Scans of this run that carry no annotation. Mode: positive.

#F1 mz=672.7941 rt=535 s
670.9615:781 670.4578:999 669.9495:174 669.4471:223 447.2946:60 389.2520:60 233.1773:91 177.1159:88 175.1372:102 157.1261:95 133.0900:186 117.0953:118 99.0848:80 89.0648:78

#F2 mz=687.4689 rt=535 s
630.0853:256 629.4203:354 563.3802:324 505.3327:372 447.2956:480 389.2510:517 233.1795:484 177.1159:319 175.1361:905 157.1265:325 133.0899:619 117.0945:999 99.0859:277 89.0659:365

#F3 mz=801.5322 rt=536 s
801.5289:999 767.4788:58 709.4344:38 651.3915:40 535.3104:38 505.3330:45 477.2697:39 447.2941:62 389.2532:47 233.1773:47 186.1276:40 175.1368:93 157.1082:47 117.0955:94

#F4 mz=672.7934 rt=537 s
670.9600:753 670.4576:999 669.9513:126 669.4451:241 505.3364:91 447.2954:119 389.2537:135 177.1165:92 175.1373:155 133.0892:120 117.0959:258 115.0800:101 89.0652:129 87.0497:92

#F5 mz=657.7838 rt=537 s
655.4203:301 655.0865:267 637.4157:268 447.2903:362 389.2532:407 177.1163:459 175.1359:714 144.0818:266 133.0896:661 117.0952:999 115.0800:392 99.0851:496 89.0638:335 87.0486:331

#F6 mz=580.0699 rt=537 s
563.3810:342 505.3351:510 447.2941:644 389.2534:776 331.2089:399 313.2004:424 305.1577:290 299.1421:651 233.1792:360 175.1379:494 157.1273:439 133.0906:319 117.0948:999 87.0502:323

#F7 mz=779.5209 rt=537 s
779.5170:999 723.4548:47 665.4124:44 607.3690:40 505.3354:38 447.2960:53 433.2464:38 389.2530:51 233.1783:47 186.1274:48 175.1368:78 157.1256:39 117.0955:104 103.0439:40

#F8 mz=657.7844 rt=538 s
655.3882:205 621.4180:252 563.3766:253 447.2950:252 389.2530:368 233.1775:211 177.1149:267 175.1359:397 144.0813:280 133.0897:479 117.0956:999 115.0797:285 99.0853:269 89.0642:310

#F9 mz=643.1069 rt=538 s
640.4137:406 640.0751:337 639.3918:289 505.3332:331 449.2731:290 447.2924:318 175.1364:573 157.1256:340 133.0899:655 117.0952:999 115.0794:318 99.0854:370 89.0653:337 87.0493:282

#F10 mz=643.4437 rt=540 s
640.4131:300 563.3746:272 505.3388:438 447.2928:477 389.2550:420 233.1782:262 177.1161:290 175.1375:619 157.1260:284 133.0899:549 117.0953:999 115.0801:364 89.0646:320 87.0498:343

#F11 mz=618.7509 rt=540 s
616.4076:268 616.0759:583 615.7403:999 615.4063:797 595.3343:146 563.3771:169 505.3341:243 447.2911:255 389.2521:273 363.1625:181 175.1361:275 133.0894:132 117.0956:394 87.0488:135

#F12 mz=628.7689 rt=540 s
625.7438:386 625.3992:530 563.3742:541 505.3306:413 447.2912:642 389.2525:651 233.1783:462 177.1164:463 175.1365:724 157.1250:530 133.0909:723 117.0957:999 115.0804:457 89.0647:410

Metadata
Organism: Mus musculus
Instrument: impact
Preparation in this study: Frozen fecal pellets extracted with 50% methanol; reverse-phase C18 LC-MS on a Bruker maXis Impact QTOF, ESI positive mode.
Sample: latitude and longitude as deposited: 32.84 N, 117.26 W; health: healthy; extract: 50% methanol; infection phase: post; method: LC-MS C18 positive ESI, maXis Impact; time: day 21 post-infection; material: feces; treatment: uninfected control
Keywords: Chagas, fecal, Trypanosoma cruzi
